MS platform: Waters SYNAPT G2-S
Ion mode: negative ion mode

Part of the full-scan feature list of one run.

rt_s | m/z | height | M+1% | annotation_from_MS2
385 | 159.045 | 3.2e3 | - |
385 | 257.139 | 3.0e3 | - |
385 | 523.254 | 2.7e3 | - |
385 | 293.138 | 2.4e3 | - |
385 | 377.216 | 2.1e3 | - |
385 | 585.290 | 1.9e3 | - |
385 | 394.094 | 1.7e3 | - |
390 | 343.139 | 7.7e4 | 15 |
390 | 175.025 | 1.9e4 | 6 |
390 | 113.024 | 1.4e4 | 6 |
390 | 477.212 | 4.1e3 | - |
390 | 424.142 | 3.3e3 | 44 |
390 | 411.163 | 2.4e3 | - |
390 | 475.179 | 2.0e3 | - |
390 | 430.215 | 1.9e3 | - |
390 | 533.295 | 1.5e3 | - |
394 | 479.227 | 1.4e5 | 25 |
394 | 327.144 | 5.2e4 | - |
394 | 411.126 | 2.0e4 | 16 |
394 | 525.269 | 1.7e4 | - |
394 | 426.158 | 1.4e4 | 28 |
394 | 640.332 | 1.3e4 | - |
394 | 389.181 | 1.2e4 | 19 |
394 | 167.108 | 1.1e4 | - |
394 | 547.214 | 1.0e4 | 28 |
394 | 527.283 | 8.3e3 | - |
394 | 478.206 | 6.2e3 | - |
394 | 295.166 | 5.4e3 | - |
394 | 274.144 | 5.2e3 | - |
394 | 317.160 | 5.1e3 | 22 |
394 | 229.144 | 4.6e3 | - |
394 | 549.194 | 4.5e3 | - |
394 | 429.175 | 4.5e3 | - |
394 | 331.139 | 3.8e3 | - |
394 | 225.113 | 3.8e3 | - |
394 | 403.196 | 1.6e3 | - |
394 | 373.186 | 1.4e3 | - |
394 | 509.237 | 1.4e3 | - |
394 | 387.238 | 1.3e3 | - |
394 | 399.127 | 1.3e3 | - |
394 | 211.134 | 1.2e3 | - |
398 | 581.259 | 1.5e4 | - |
398 | 505.264 | 1.5e4 | 26 |
398 | 476.192 | 1.5e4 | 26 |
398 | 415.197 | 1.5e4 | 22 |
398 | 488.192 | 8.5e3 | - |
398 | 567.280 | 7.1e3 | 35 |
398 | 215.129 | 5.4e3 | - |
398 | 397.148 | 4.2e3 | - |
398 | 507.223 | 3.2e3 | - |
398 | 483.258 | 3.0e3 | 21 |
398 | 401.180 | 2.1e3 | - |
398 | 237.112 | 1.5e3 | - |
398 | 481.170 | 1.4e3 | - |
398 | 485.237 | 1.2e3 | - |
402 | 305.160 | 1.0e5 | - |
402 | 329.160 | 4.1e4 | 19 |
402 | 270.113 | 3.2e4 | - |
402 | 319.139 | 2.6e4 | - |
402 | 565.301 | 8.0e3 | 34 |
402 | 441.175 | 6.8e3 | - |
402 | 300.127 | 5.6e3 | - |
402 | 391.197 | 4.7e3 | 22 |
402 | 463.233 | 4.5e3 | - |
402 | 413.181 | 4.0e3 | 20 |
402 | 459.223 | 3.5e3 | 32 |
402 | 487.254 | 2.4e3 | - |
402 | 271.155 | 1.7e3 | - |
402 | 365.123 | 1.3e3 | - |
402 | 483.184 | 1.3e3 | - |
402 | 391.233 | 1.2e3 | - |
405 | 526.247 | 2.0e4 | 49 |
405 | 435.223 | 1.2e4 | - |
405 | 427.197 | 6.6e3 | 26 |
405 | 368.116 | 6.5e3 | - |
405 | 193.035 | 6.0e3 | - |
405 | 414.220 | 5.2e3 | - |
405 | 461.220 | 4.6e3 | - |
405 | 457.206 | 3.5e3 | - |
405 | 438.159 | 3.1e3 | - |
405 | 415.231 | 2.8e3 | - |
405 | 269.140 | 2.6e3 | - |
405 | 441.137 | 1.4e3 | - |
410 | 227.129 | 9.5e3 | - | C12H19O4-
410 | 462.285 | 5.1e3 | - |
410 | 169.123 | 3.0e3 | - |
410 | 249.112 | 2.7e3 | - |
410 | 419.191 | 2.6e3 | - |
410 | 611.342 | 2.0e3 | 31 |
410 | 349.201 | 1.9e3 | - |
410 | 532.312 | 1.8e3 | - |
410 | 311.168 | 1.4e3 | - |
414 | 331.176 | 7.6e5 | 14 | C16H27O7-
414 | 399.163 | 5.2e4 | 19 |
414 | 567.317 | 4.7e4 | - |
414 | 298.145 | 2.4e4 | 19 |
414 | 446.291 | 1.6e4 | - |
414 | 367.140 | 7.7e3 | - |
414 | 495.223 | 5.6e3 | - |
414 | 431.099 | 3.1e3 | - |
